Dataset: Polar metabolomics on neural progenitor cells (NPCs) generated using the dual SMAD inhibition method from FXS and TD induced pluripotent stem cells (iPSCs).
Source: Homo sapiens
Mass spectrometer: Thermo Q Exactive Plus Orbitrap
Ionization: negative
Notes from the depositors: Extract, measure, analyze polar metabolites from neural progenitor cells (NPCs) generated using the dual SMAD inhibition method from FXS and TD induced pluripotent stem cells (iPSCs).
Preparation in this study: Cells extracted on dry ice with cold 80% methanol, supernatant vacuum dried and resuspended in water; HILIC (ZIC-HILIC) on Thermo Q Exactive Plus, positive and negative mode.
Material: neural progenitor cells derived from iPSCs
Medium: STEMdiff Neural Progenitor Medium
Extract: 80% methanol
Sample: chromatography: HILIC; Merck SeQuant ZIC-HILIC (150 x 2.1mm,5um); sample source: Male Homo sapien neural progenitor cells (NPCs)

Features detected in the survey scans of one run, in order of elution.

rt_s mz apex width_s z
617 164.082 6.0e5 37 -
617 205.072 5.9e5 42 -
617 159.030 5.7e5 39 -
617 165.077 5.7e5 40 -
617 174.078 5.5e5 42 -
617 119.060 5.4e5 32 -
617 162.077 5.4e5 40 -
617 203.093 5.3e5 42 -
617 156.056 5.1e5 29 -
617 191.093 5.0e5 42 -
617 169.051 4.9e5 29 -
617 110.043 4.9e5 53 -
617 80.964 4.8e5 11 -
617 142.040 4.6e5 40 -
617 135.019 4.5e5 39 -
617 158.035 4.4e5 42 -
617 176.082 4.0e5 40 -
617 155.035 4.0e5 17 -
617 162.030 4.0e5 20 -
617 97.003 3.9e5 36 -
617 217.073 3.8e5 42 -
617 199.073 3.7e5 36 -
617 180.077 3.7e5 42 -
617 218.104 3.6e5 36 -
617 153.030 3.5e5 42 -
617 141.029 3.3e5 42 -
617 136.014 3.3e5 36 -
617 212.057 3.2e5 27 -
617 213.078 3.1e5 47 -
617 219.088 3.1e5 17 -
617 72.992 3.0e5 30 -
617 215.093 3.0e5 42 -
617 220.084 3.0e5 7 -
617 629.275 2.9e5 14 1
617 182.046 2.9e5 34 -
617 124.014 2.8e5 30 -
617 102.055 2.7e5 29 -
617 122.071 2.7e5 42 -
617 164.065 2.5e5 40 -
617 615.260 2.3e5 15 1
617 197.083 2.2e5 24 -
617 215.068 2.2e5 27 -
617 149.082 2.1e5 40 -
617 217.084 2.0e5 37 -
617 121.059 2.0e5 26 -
617 511.105 1.9e5 13 1
617 192.041 1.8e5 20 -
617 163.050 1.8e5 23 -
617 216.052 1.6e5 30 -
617 244.046 1.4e5 10 -
617 85.039 1.4e5 11 -
617 165.066 1.3e5 10 -
618 443.017 1.1e6 13 1
618 423.042 1.1e6 10 1
618 325.065 7.9e5 10 1
618 242.068 1.8e5 17 -
619 117.019 8.3e5 7 -
619 228.089 6.3e5 6 -
619 146.045 6.2e5 13 -
619 225.089 6.1e5 26 -
619 230.104 5.3e5 6 -
619 76.003 5.2e5 21 -
619 149.035 4.7e5 40 -
619 143.035 4.4e5 30 -
619 241.084 4.3e5 19 1
619 255.100 4.1e5 5 -
619 226.073 3.9e5 6 -
619 229.084 3.7e5 15 -
619 76.987 3.6e5 20 -
619 155.045 3.6e5 34 -
619 240.089 3.5e5 6 -
619 232.084 3.5e5 26 -
619 224.094 2.9e5 9 -
619 244.084 2.8e5 6 -
619 629.157 2.7e5 7 1
619 108.032 2.7e5 36 -
619 269.116 2.5e5 10 -
619 253.084 2.5e5 6 -
619 227.105 2.4e5 6 -
619 257.116 2.3e5 6 -
619 267.100 2.3e5 22 -
619 569.239 2.3e5 17 1
619 282.112 2.1e5 7 -
619 227.068 2.0e5 25 -
619 259.095 2.0e5 19 -
619 264.100 2.0e5 18 -
619 240.100 1.9e5 6 -
619 258.100 1.9e5 27 -
619 229.073 1.9e5 4 -
619 124.058 1.8e5 20 -
619 245.079 1.8e5 6 -
619 231.088 1.8e5 7 -
619 222.078 1.7e5 9 -
619 256.095 1.7e5 4 -
619 256.084 1.7e5 20 -
619 238.084 1.7e5 17 -
619 266.116 1.7e5 29 -
619 253.120 1.7e5 4 -
619 239.069 1.6e5 17 -
619 248.079 1.6e5 17 -
619 249.089 1.6e5 16 -
619 238.073 1.5e5 19 -
619 221.104 1.5e5 7 -
619 250.085 1.5e5 4 -
619 244.120 1.4e5 10 -
619 226.084 1.4e5 16 -
619 254.105 1.4e5 17 -
619 235.074 1.4e5 3 -
619 199.098 1.3e5 9 -
619 540.994 1.8e5 14 -
619 226.035 1.7e5 11 -
619 543.003 1.6e5 12 -
619 380.016 1.5e5 15 -
620 521.022 4.4e5 11 1
622 180.041 2.6e5 36 -
623 117.020 6.1e5 20 -
623 137.046 5.1e5 40 -
623 206.068 2.7e5 37 -
623 93.044 2.3e5 34 -
623 149.008 2.3e5 7 -
623 182.056 2.1e5 26 -
623 129.029 2.1e5 27 -
623 101.034 1.9e5 14 -
623 209.067 1.7e5 13 -
623 314.894 1.7e5 22 -
623 103.039 1.5e5 16 -
623 152.082 1.4e5 16 -
623 163.069 1.3e5 16 -
624 109.003 3.2e5 26 -
624 189.041 2.7e5 30 -
624 170.046 2.3e5 24 -
624 127.014 2.2e5 40 -
624 119.035 2.1e5 19 -
624 108.044 2.1e5 60 -
624 105.018 2.1e5 43 -
624 167.045 1.8e5 33 -
624 164.071 1.6e5 79 -
624 122.054 1.6e5 23 -
624 130.050 1.4e5 17 -
624 141.020 1.4e5 7 -
626 336.888 3.1e5 22 -
626 187.081 1.9e5 20 -
626 92.013 1.7e5 17 -
626 181.072 1.5e5 23 -
626 154.025 1.4e5 20 -
627 289.068 9.6e5 9 1
627 220.899 1.5e5 23 -
627 434.852 1.3e5 24 -
628 271.057 3.2e5 7 1
628 393.073 2.8e5 9 1
629 198.917 3.2e5 24 -
629 454.839 1.6e5 22 -
629 195.052 1.6e5 24 -
629 238.910 1.6e5 17 -
630 139.014 2.3e5 19 -
630 79.029 2.1e5 23 -
630 356.862 2.1e5 23 -
630 434.865 2.0e5 22 -
630 106.043 1.5e5 12 -
630 132.029 1.3e5 10 -
630 143.045 1.3e5 6 -
630 126.055 1.3e5 6 -
632 314.880 3.1e5 19 -
632 150.970 2.2e5 7 -
632 234.914 2.2e5 27 -
632 535.085 1.5e5 12 2
632 338.067 6.7e5 10 1
633 252.924 3.5e5 19 -
633 100.998 1.6e5 10 -
634 98.955 1.8e5 13 -
634 176.941 1.6e5 17 -
636 118.003 3.6e5 26 -
636 136.961 2.3e5 29 -
636 273.111 1.8e5 36 -
636 186.041 1.6e5 20 -
636 139.061 1.5e5 20 -
636 151.070 1.5e5 34 -
636 190.081 1.5e5 9 -
637 209.030 5.9e5 14 -
637 199.062 4.5e5 33 -
637 89.013 4.4e5 32 -
637 313.004 4.3e5 12 1
637 172.051 3.3e5 42 -
637 117.045 3.0e5 36 -
637 223.073 2.7e5 20 -
637 115.029 2.4e5 26 -
637 144.019 2.1e5 26 -
637 146.046 1.8e5 14 -
637 186.067 1.8e5 26 -
637 188.046 1.6e5 17 -
637 215.057 1.6e5 26 -
637 209.067 1.6e5 10 -
637 182.963 1.6e5 69 -
637 141.020 1.5e5 6 -
637 163.050 1.5e5 14 -
637 197.057 1.4e5 36 -
637 189.089 1.4e5 9 -
637 181.051 1.4e5 7 -
638 390.982 2.3e5 10 1
638 255.995 1.4e5 13 -
640 165.039 6.8e5 17 -
640 264.943 2.7e5 6 -
640 226.942 1.7e5 11 -
642 88.987 1.3e6 11 -
642 192.066 2.4e5 40 -
642 334.958 1.7e5 6 -
642 122.032 1.4e5 13 -
642 228.921 1.3e5 11 -
642 244.952 4.7e5 10 -
642 471.066 2.5e5 8 1
643 210.972 3.4e5 11 -
643 288.950 3.2e5 11 -
643 322.930 1.8e5 9 -
643 588.076 3.0e5 11 1
646 275.089 3.2e5 10 1
646 731.101 2.8e5 11 -
646 655.111 1.8e5 11 -
646 667.065 5.6e5 10 1
646 246.062 3.8e5 9 -
647 354.061 2.1e5 9 1
647 306.067 1.9e5 11 2
649 709.117 4.5e5 14 1
649 132.029 1.8e5 17 -
649 139.014 1.3e5 17 -
649 137.071 1.3e5 19 -
649 261.073 1.2e6 9 1
650 229.046 1.2e6 9 1
650 275.018 3.3e5 10 1
650 156.040 1.5e5 17 -
652 404.044 2.4e5 10 1
652 401.051 6.7e5 7 1
652 345.025 6.3e5 7 1
653 194.936 1.1e6 10 -
653 252.915 4.0e5 6 -
653 348.903 2.1e5 8 1
653 138.970 2.1e5 10 -
653 270.925 1.9e5 7 -
653 264.943 1.4e5 4 -
653 272.915 1.7e5 7 -
655 98.955 1.3e6 9 -
655 216.909 6.4e5 9 -
655 216.919 4.7e5 9 -
655 254.904 3.1e5 9 -
655 98.963 2.5e5 9 -
655 97.958 2.3e5 9 -
655 182.046 1.7e5 9 -
655 132.039 1.4e5 16 -
655 90.026 1.4e5 32 -
656 196.923 5.2e5 7 -
656 118.941 3.6e5 10 -
656 135.038 1.7e5 13 -
656 72.992 1.5e5 14 -
656 442.017 1.4e5 13 -
656 402.995 3.6e5 13 1
657 602.910 3.2e5 10 -
657 288.987 2.2e5 7 -
657 624.890 1.6e5 13 1
658 504.930 1.2e6 13 1
659 251.962 7.1e5 10 2
659 293.997 4.3e5 19 -
660 191.010 4.5e5 9 -
660 172.070 1.6e5 14 -
662 372.971 1.0e6 35 -
662 450.949 1.9e5 29 1
662 103.039 1.5e5 117 -
662 290.968 1.3e5 8 -
663 85.028 1.1e6 13 -
663 296.983 3.6e5 11 1
663 212.989 3.1e5 10 -
663 371.975 2.6e5 27 -
663 230.999 2.5e5 11 -
663 310.979 2.1e5 11 -
663 213.001 1.3e5 10 -
665 217.016 2.0e5 16 -
666 168.990 6.4e5 12 -
666 112.011 3.2e5 19 -
666 98.965 1.6e5 6 -
666 259.023 1.9e5 17 -
666 478.922 1.7e5 17 -
667 458.949 4.2e5 18 1
667 185.111 1.7e5 114 -
667 700.967 1.5e5 9 -
668 360.971 9.1e5 18 1
668 678.985 1.4e5 10 -
669 93.008 1.3e6 12 -
669 125.034 1.3e6 19 -
669 90.008 1.2e6 12 -
669 177.077 1.2e6 12 -
669 173.046 1.2e6 12 -
669 202.073 1.1e6 12 -
669 187.062 1.1e6 13 -
669 172.062 1.1e6 12 -
669 86.023 1.1e6 91 -
669 119.024 1.1e6 13 -
669 161.046 1.0e6 17 -
669 146.035 1.0e6 12 -
669 144.056 9.9e5 13 -
669 138.066 9.1e5 45 -
669 173.082 9.0e5 12 -
669 152.045 8.7e5 7 -
669 116.024 8.5e5 13 -
669 150.030 8.4e5 12 -
669 216.089 8.2e5 13 -
669 166.061 7.8e5 17 -
669 139.050 7.3e5 14 -
669 184.062 7.2e5 13 -
669 135.055 7.0e5 13 -
669 138.030 6.8e5 17 -
669 228.089 6.8e5 5 -
669 94.003 6.7e5 9 -
669 120.019 6.7e5 13 -
669 191.057 6.3e5 13 -
669 188.057 6.3e5 12 -
669 158.046 6.3e5 12 -
669 117.020 5.9e5 9 -
669 185.082 5.8e5 13 -
669 135.030 5.7e5 12 -
669 200.057 5.7e5 12 -
669 160.062 5.7e5 7 -
669 178.061 5.6e5 19 -
669 213.089 5.6e5 12 -
669 210.078 5.5e5 13 -
669 205.072 5.5e5 16 -
669 147.030 5.4e5 7 -
669 204.088 5.3e5 12 -
669 174.066 5.3e5 13 -
669 191.093 5.2e5 12 -
669 212.094 4.9e5 13 -
669 196.062 4.9e5 12 -
669 193.072 4.8e5 7 -
669 200.094 4.8e5 19 -
669 176.046 4.8e5 12 -
669 132.019 4.5e5 12 -
669 203.093 4.5e5 12 -
669 158.071 4.5e5 12 -
669 174.078 4.4e5 12 -
669 135.019 4.4e5 12 -
669 159.030 4.4e5 12 -
669 176.057 4.3e5 7 -
669 137.046 4.2e5 7 -
669 89.013 4.2e5 12 -
669 151.061 4.0e5 7 -
669 211.073 4.0e5 13 -
669 115.014 4.0e5 9 -
669 183.067 3.9e5 19 -
669 203.057 3.8e5 10 -
669 158.035 3.8e5 12 -
669 169.051 3.8e5 10 -
669 199.073 3.7e5 13 -
669 142.040 3.7e5 6 -
669 156.056 3.6e5 13 -
669 98.035 3.6e5 12 -
669 243.100 3.6e5 11 -
669 104.024 3.5e5 10 -
669 232.084 3.4e5 11 -
669 229.084 3.4e5 5 -
669 190.061 3.3e5 7 -
669 162.030 3.3e5 17 -
669 97.003 3.2e5 9 -
669 217.073 3.1e5 13 -
669 123.030 3.1e5 6 -
669 219.088 3.0e5 7 -
669 149.035 3.0e5 13 -
669 180.077 3.0e5 12 -
669 170.046 2.9e5 9 -
669 84.019 2.9e5 10 -
669 218.068 2.9e5 17 -
669 153.030 2.8e5 12 -
669 143.035 2.8e5 12 -
669 213.078 2.8e5 13 -
669 185.046 2.7e5 10 -
669 220.084 2.7e5 4 -
669 188.093 2.7e5 12 -
669 206.068 2.6e5 4 -
669 189.041 2.6e5 17 -
669 182.046 2.6e5 9 -
669 148.062 2.6e5 13 -
669 168.041 2.5e5 10 -
669 187.073 2.5e5 10 -
669 182.056 2.4e5 9 -
669 167.056 2.4e5 14 -
669 76.987 2.3e5 10 -
669 212.057 2.3e5 17 -
669 72.992 2.3e5 9 -
669 172.070 2.3e5 10 -
669 146.046 2.2e5 7 -
669 164.057 2.2e5 6 -
669 174.041 2.2e5 13 -
669 215.068 2.1e5 10 -
669 144.019 2.1e5 9 -
669 115.029 2.1e5 16 -
669 141.066 2.1e5 12 -
669 180.041 2.0e5 17 -
669 158.054 2.0e5 13 -
669 139.061 1.9e5 6 -
669 194.056 1.9e5 6 -
669 119.035 1.8e5 10 -
669 188.082 1.8e5 13 -
669 129.029 1.8e5 7 -
669 137.071 1.8e5 9 -
